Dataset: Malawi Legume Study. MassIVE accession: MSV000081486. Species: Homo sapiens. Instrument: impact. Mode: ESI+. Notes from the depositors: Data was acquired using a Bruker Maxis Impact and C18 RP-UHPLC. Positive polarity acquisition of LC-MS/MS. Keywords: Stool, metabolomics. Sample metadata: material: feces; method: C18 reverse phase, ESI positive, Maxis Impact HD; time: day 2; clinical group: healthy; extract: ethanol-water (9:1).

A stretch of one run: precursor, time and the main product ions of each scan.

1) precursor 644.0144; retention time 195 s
> 50 % at m/z 644.008.
5–20 % at m/z 641.006 642.288 502.000.
≤ 5 % at m/z 641.497 602.026 177.031 338.041 637.980 524.069.

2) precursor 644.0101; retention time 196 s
> 50 % at m/z 644.009.
5–20 % at m/z 602.035 640.997 200.014 603.026 534.808 592.919 627.388.
≤ 5 % at m/z 448.059 298.957.

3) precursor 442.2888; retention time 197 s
> 50 % at m/z 442.295.
5–20 % at m/z 440.281 332.158 275.020 420.002 275.085 385.187 375.086 128.105 381.692.

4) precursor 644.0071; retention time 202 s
> 50 % at m/z 644.013.
20–50 % at m/z 602.025.
5–20 % at m/z 641.006 414.032 421.842 359.671 407.945 467.048 499.905 525.823.

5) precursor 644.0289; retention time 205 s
> 50 % at m/z 641.000 602.026.
20–50 % at m/z 624.287 502.260 323.116 500.480.
5–20 % at m/z 469.762 455.987 341.019 433.175.

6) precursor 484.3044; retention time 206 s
> 50 % at m/z 484.307.
20–50 % at m/z 482.288.
5–20 % at m/z 149.107 299.112 328.651 102.926 124.071 303.172 338.906 416.101.

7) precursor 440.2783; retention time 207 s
> 50 % at m/z 440.281.
5–20 % at m/z 421.424 386.050 256.995 128.072 318.158 185.137 406.210 425.699 177.055.

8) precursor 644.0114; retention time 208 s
> 50 % at m/z 644.013.
5–20 % at m/z 641.003 602.009 383.177 254.125 395.415 597.169 363.188 641.521 486.431.

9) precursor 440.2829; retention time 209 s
> 50 % at m/z 440.277 177.053.
20–50 % at m/z 265.151.
5–20 % at m/z 117.037 84.079 224.968 170.999 175.109 178.056 199.132.

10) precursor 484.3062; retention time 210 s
> 50 % at m/z 484.301.
20–50 % at m/z 360.148.
5–20 % at m/z 464.189 250.159 234.152 303.132 189.157 466.277 180.092 188.863.

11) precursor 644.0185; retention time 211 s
> 50 % at m/z 641.004.
20–50 % at m/z 514.899 641.300 316.934 177.110 460.090 325.029 631.390 178.056 331.147.

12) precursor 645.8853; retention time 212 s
> 50 % at m/z 644.013.
5–20 % at m/z 215.142 180.105 645.887 401.197 456.022 457.140 543.270 622.039 254.143.

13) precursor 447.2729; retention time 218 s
> 50 % at m/z 447.272.
5–20 % at m/z 429.306 255.085 430.308 348.661 408.236 380.165 397.318 411.214 138.089.

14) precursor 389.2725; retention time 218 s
> 50 % at m/z 371.259 353.249.
20–50 % at m/z 387.235 197.127 135.116 356.274 335.233 261.184 371.218 311.228.

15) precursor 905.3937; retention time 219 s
> 50 % at m/z 905.397.
5–20 % at m/z 855.533 447.235 489.205 717.191 523.069 903.370 645.296 187.074 439.035.

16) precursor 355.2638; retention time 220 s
> 50 % at m/z 355.266.
20–50 % at m/z 353.252 241.198.
5–20 % at m/z 213.166 337.263 131.084 220.139 227.178 211.147 259.181.

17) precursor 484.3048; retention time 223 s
> 50 % at m/z 484.305.
5–20 % at m/z 466.298 215.138 234.154 399.962 294.089 425.162 467.301 275.149.
≤ 5 % at m/z 81.942.

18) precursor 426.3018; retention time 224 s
> 50 % at m/z 426.298.
5–20 % at m/z 424.233 161.096 382.716 213.063 221.801 424.743 182.114 302.969 373.079.

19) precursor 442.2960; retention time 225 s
> 50 % at m/z 442.297.
5–20 % at m/z 177.057.
≤ 5 % at m/z 399.027 326.205 156.067 390.030 312.292 440.255 402.117 136.922.

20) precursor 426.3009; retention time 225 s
> 50 % at m/z 426.301.
5–20 % at m/z 307.147 354.198 385.002 307.074 247.957 237.149 308.142 162.091 188.110.

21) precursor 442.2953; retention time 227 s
> 50 % at m/z 442.295.
5–20 % at m/z 177.054 124.078.
≤ 5 % at m/z 265.163 426.116 244.089 393.776 437.232 85.084 172.075.

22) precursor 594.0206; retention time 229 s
> 50 % at m/z 343.167.
20–50 % at m/z 591.320 592.318.
5–20 % at m/z 344.168 133.085 177.116 146.095 224.129.
≤ 5 % at m/z 466.233 221.143.

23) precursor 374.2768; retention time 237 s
> 50 % at m/z 355.264.
20–50 % at m/z 356.268.
5–20 % at m/z 374.277 213.163 159.118.
≤ 5 % at m/z 119.085 147.117 245.153 133.102 337.251.

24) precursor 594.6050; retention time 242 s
> 50 % at m/z 343.165 133.086.
20–50 % at m/z 529.211 89.058 431.250 592.307 344.165 591.311.
5–20 % at m/z 413.236 177.113.

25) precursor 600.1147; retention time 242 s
> 50 % at m/z 177.109 133.085 89.058.
20–50 % at m/z 102.067 146.095 164.103 155.101 221.139.
5–20 % at m/z 306.174 429.268.

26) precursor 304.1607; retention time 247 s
> 50 % at m/z 148.076 273.158.
20–50 % at m/z 291.167 166.088 274.166.
5–20 % at m/z 149.080 124.078 231.148 150.091.
≤ 5 % at m/z 151.062.

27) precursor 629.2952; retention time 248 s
> 50 % at m/z 629.301 506.267.
20–50 % at m/z 313.151 180.101 381.139.
5–20 % at m/z 347.131 303.172 573.114 383.203 627.429.

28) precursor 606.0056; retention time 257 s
> 50 % at m/z 133.086 89.059 177.112 166.091.
20–50 % at m/z 144.077 188.104 232.129 210.118 606.007 251.081.

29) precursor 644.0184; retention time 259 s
> 50 % at m/z 133.087 89.060 144.076 644.011 177.113 166.093.
20–50 % at m/z 188.103 210.115 641.712 232.128.

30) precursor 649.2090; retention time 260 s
> 50 % at m/z 133.085 89.059 177.111 166.090 221.139.
20–50 % at m/z 144.077 210.120 146.095 80.055 124.080.

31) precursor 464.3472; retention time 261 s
> 50 % at m/z 464.345.
5–20 % at m/z 168.114 408.317 437.984 391.299 124.975 458.735 134.093 169.117 215.084.

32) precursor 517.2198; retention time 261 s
> 50 % at m/z 142.937 517.222.
20–50 % at m/z 133.086 89.058.
5–20 % at m/z 177.111 102.067 144.077 124.083 509.651 454.659.

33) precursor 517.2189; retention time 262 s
> 50 % at m/z 142.937.
20–50 % at m/z 517.218 133.084 146.091.
5–20 % at m/z 124.078 144.934 128.068 325.925 514.272 210.118.

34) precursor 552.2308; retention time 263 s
> 50 % at m/z 529.214.
20–50 % at m/z 530.216 511.204 413.237.
5–20 % at m/z 493.199 133.086 395.227 431.244 177.113 414.241.

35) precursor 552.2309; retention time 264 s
> 50 % at m/z 529.213.
20–50 % at m/z 530.218 511.205 413.234.
5–20 % at m/z 395.225 431.247 493.195 531.216 512.208 133.086.

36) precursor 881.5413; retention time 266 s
> 50 % at m/z 373.274 355.262.
20–50 % at m/z 409.294 356.266 391.286.
5–20 % at m/z 410.301 374.289 783.589 168.110 375.283.

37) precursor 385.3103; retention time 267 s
> 50 % at m/z 385.313.
5–20 % at m/z 145.097 81.069 216.189 367.299 321.923 121.101 362.143 240.194 241.192.

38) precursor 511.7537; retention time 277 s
> 50 % at m/z 500.248 500.747.
20–50 % at m/z 481.089 501.249.
5–20 % at m/z 511.757 501.762 85.027 491.260 279.044 335.024.

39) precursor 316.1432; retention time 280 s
> 50 % at m/z 180.100.
20–50 % at m/z 149.057 240.054 303.171.
5–20 % at m/z 181.107 258.068 184.998 150.063 222.047 256.077.

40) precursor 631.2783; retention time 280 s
> 50 % at m/z 631.281.
20–50 % at m/z 365.139 357.279.
5–20 % at m/z 347.128 358.284 431.242 449.252 437.265 359.124 629.264.

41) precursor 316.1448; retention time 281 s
> 50 % at m/z 149.058 180.102.
20–50 % at m/z 303.168.
5–20 % at m/z 222.044 258.063 105.033 240.049 299.148 316.142 166.088.

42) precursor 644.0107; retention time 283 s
> 50 % at m/z 644.013.
5–20 % at m/z 168.107 142.942 442.749 124.084 303.183 265.140 547.317 203.117 256.974.

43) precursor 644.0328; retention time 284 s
> 50 % at m/z 642.324 434.345 637.297 186.121 480.192 123.081 247.947 536.217 626.814 136.915.

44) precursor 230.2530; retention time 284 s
> 50 % at m/z 211.823 182.948 207.157 161.034 165.039 184.085 206.990 212.235.

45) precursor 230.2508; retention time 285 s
> 50 % at m/z 230.248.
20–50 % at m/z 212.240.
5–20 % at m/z 175.015 116.966 205.030 215.090 228.071 133.970 223.071 209.048.

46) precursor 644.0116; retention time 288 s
> 50 % at m/z 644.016.
5–20 % at m/z 559.252 514.764 641.417 513.192 520.052 621.986 294.190 308.220 407.268.

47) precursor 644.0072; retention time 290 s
> 50 % at m/z 644.009.
5–20 % at m/z 640.986 440.498 488.966 172.955 259.029 281.895 433.194 633.778 364.027.

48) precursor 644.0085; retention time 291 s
> 50 % at m/z 644.008.
5–20 % at m/z 602.020 640.998 479.277 80.052 331.690 338.158 137.098 145.120 336.690.

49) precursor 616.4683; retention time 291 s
> 50 % at m/z 246.923 245.936 329.961 393.969 247.930 540.008 477.988 267.943 331.953 287.948.

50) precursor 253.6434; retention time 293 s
> 50 % at m/z 224.124 233.132.
5–20 % at m/z 206.121 187.106 215.120 245.128 144.095 189.090 193.104 133.103.

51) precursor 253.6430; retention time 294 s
> 50 % at m/z 224.124.
20–50 % at m/z 215.120 206.115 233.127.
5–20 % at m/z 219.211 204.113 133.101 236.139 233.069 197.096.

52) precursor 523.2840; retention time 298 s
> 50 % at m/z 464.207 523.283.
20–50 % at m/z 465.208 380.186.
5–20 % at m/z 362.179 149.069 102.962 212.133 486.339 169.107.

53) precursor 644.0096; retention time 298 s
> 50 % at m/z 644.007.
5–20 % at m/z 621.019 308.003 237.145 616.329 99.988 369.706 230.960 621.264 339.013.

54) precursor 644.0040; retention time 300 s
> 50 % at m/z 644.011.
5–20 % at m/z 641.505 622.051 497.133 148.078 622.321 314.986 582.041 249.116 256.043.

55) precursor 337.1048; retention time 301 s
> 50 % at m/z 337.104.
5–20 % at m/z 335.220.
≤ 5 % at m/z 334.933 300.082 78.032 192.021 247.938 289.163 329.175 84.960.

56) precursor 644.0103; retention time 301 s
> 50 % at m/z 644.008.
5–20 % at m/z 344.104 432.971 622.038 569.250 597.977 188.102 196.978 258.090 161.119.

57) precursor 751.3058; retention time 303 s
> 50 % at m/z 437.196.
20–50 % at m/z 438.201.
5–20 % at m/z 493.723 437.139 366.157 324.836 712.609 749.291 609.575 722.503.

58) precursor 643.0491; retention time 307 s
> 50 % at m/z 556.660 555.989 276.065.
20–50 % at m/z 233.176 345.859 89.059 238.090 368.877 572.719 586.985.

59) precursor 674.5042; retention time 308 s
> 50 % at m/z 674.510 117.097 602.011 634.023 299.203 622.019 449.083 353.204 491.984 178.999.

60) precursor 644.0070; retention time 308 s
> 50 % at m/z 644.013.
5–20 % at m/z 602.017 465.235 640.996 601.320 399.179 295.107 218.967 198.083 425.104.
